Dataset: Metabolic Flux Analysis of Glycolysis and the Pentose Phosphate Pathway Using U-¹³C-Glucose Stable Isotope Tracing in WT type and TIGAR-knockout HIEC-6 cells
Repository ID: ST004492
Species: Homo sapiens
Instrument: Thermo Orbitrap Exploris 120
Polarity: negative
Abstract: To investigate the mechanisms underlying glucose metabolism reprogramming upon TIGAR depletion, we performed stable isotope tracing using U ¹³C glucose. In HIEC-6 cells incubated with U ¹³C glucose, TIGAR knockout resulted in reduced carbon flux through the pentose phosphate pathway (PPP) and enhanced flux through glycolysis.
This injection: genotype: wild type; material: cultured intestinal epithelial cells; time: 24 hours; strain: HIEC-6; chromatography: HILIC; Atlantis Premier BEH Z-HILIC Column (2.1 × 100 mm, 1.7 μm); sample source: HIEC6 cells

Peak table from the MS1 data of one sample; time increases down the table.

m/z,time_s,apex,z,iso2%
313.1858,427,5.7e5,-,-
384.0979,427,5.3e5,1,36
191.9839,427,4.7e5,-,-
261.0391,427,3.3e5,-,-
166.9837,427,2.6e5,-,-
266.9090,427,2.2e5,-,-
117.9287,427,1.9e6,-,-
176.8953,427,1.4e6,-,-
146.1016,427,6.0e5,-,-
314.9302,427,3.0e5,-,-
209.1547,427,2.1e5,1,-
114.9341,427,8.4e5,-,-
321.0602,427,3.0e5,-,-
407.1446,427,2.9e5,-,-
227.1013,427,5.6e5,1,-
203.0569,427,2.3e5,-,-
154.9473,428,4.2e5,-,-
118.9269,428,4.7e5,-,-
298.0136,428,2.1e5,-,-
177.8953,428,2.0e5,-,-
176.8953,429,1.3e6,-,-
100.9336,429,8.2e5,-,-
177.9031,429,4.7e5,-,-
236.9528,429,1.3e6,-,-
117.9287,429,1.8e6,-,-
135.8950,429,7.9e5,-,-
114.9341,430,8.3e5,-,-
131.0826,430,3.0e5,-,-
168.9894,430,6.3e5,-,-
99.9257,431,3.5e5,-,-
192.9114,431,1.6e6,-,-
114.9343,431,6.7e5,-,-
191.9839,433,4.8e5,-,-
78.9590,433,2.8e5,-,-
196.9043,433,3.9e5,-,-
194.9003,433,2.1e5,-,-
118.9269,434,4.8e5,-,-
132.9002,434,3.9e5,-,-
99.9257,434,3.4e5,-,-
191.9839,434,4.7e5,-,-
192.9114,434,1.4e6,-,-
114.9342,434,7.0e5,-,-
192.9114,435,1.4e6,-,-
177.9031,435,4.0e5,-,-
117.9287,436,1.7e6,-,-
132.9002,436,3.8e5,-,-
137.8921,436,2.9e5,-,-
117.9287,436,1.7e6,-,-
176.8953,436,1.1e6,-,-
135.8948,436,9.1e5,-,-
99.9257,436,3.7e5,-,-
141.0171,437,1.0e6,-,-
194.8999,437,2.1e5,-,-
168.9894,437,6.4e5,-,-
176.8953,437,1.0e6,-,-
132.9002,437,4.1e5,-,-
118.9269,438,4.6e5,-,-
114.9342,438,7.4e5,-,-
117.9287,440,1.6e6,-,-
98.9490,440,2.0e5,-,-
158.9391,441,8.3e5,-,-
168.9893,441,6.2e5,-,-
135.8948,442,9.3e5,-,-
132.9002,442,4.8e5,-,-
118.9269,442,4.0e5,-,-
96.9696,443,2.7e5,-,-
114.9341,443,7.2e5,-,-
118.9269,443,4.1e5,-,-
114.9341,443,7.7e5,-,-
99.9257,443,2.9e5,-,-
96.9696,444,2.6e5,-,-
214.8593,444,3.6e5,-,-
191.9839,444,4.4e5,-,-
190.9860,444,2.0e5,-,-
99.9257,445,3.0e5,-,-
240.8707,445,3.1e5,-,-
118.9269,446,3.5e5,-,-
176.8953,446,7.1e5,-,-
217.8539,446,7.3e5,-,-
118.9269,447,4.1e5,-,-
132.9002,447,4.0e5,-,-
168.9896,447,5.2e5,-,-
117.9287,447,1.5e6,-,-
135.8948,447,8.5e5,-,-
238.8701,447,2.2e5,-,-
168.9893,449,6.9e5,-,-
196.9044,449,2.5e5,-,-
294.8311,449,1.1e6,-,-
191.9839,449,4.3e5,-,-
114.9341,450,6.6e5,-,-
118.9269,450,3.7e5,-,-
192.9114,450,9.1e5,-,-
132.9002,450,4.2e5,-,-
295.8311,450,3.4e5,-,-
137.8918,450,3.3e5,1,-
99.9257,451,3.1e5,-,-
141.0169,451,1.2e6,-,-
192.9114,452,8.8e5,-,-
192.9114,453,8.1e5,-,-
141.0169,454,1.2e6,-,-
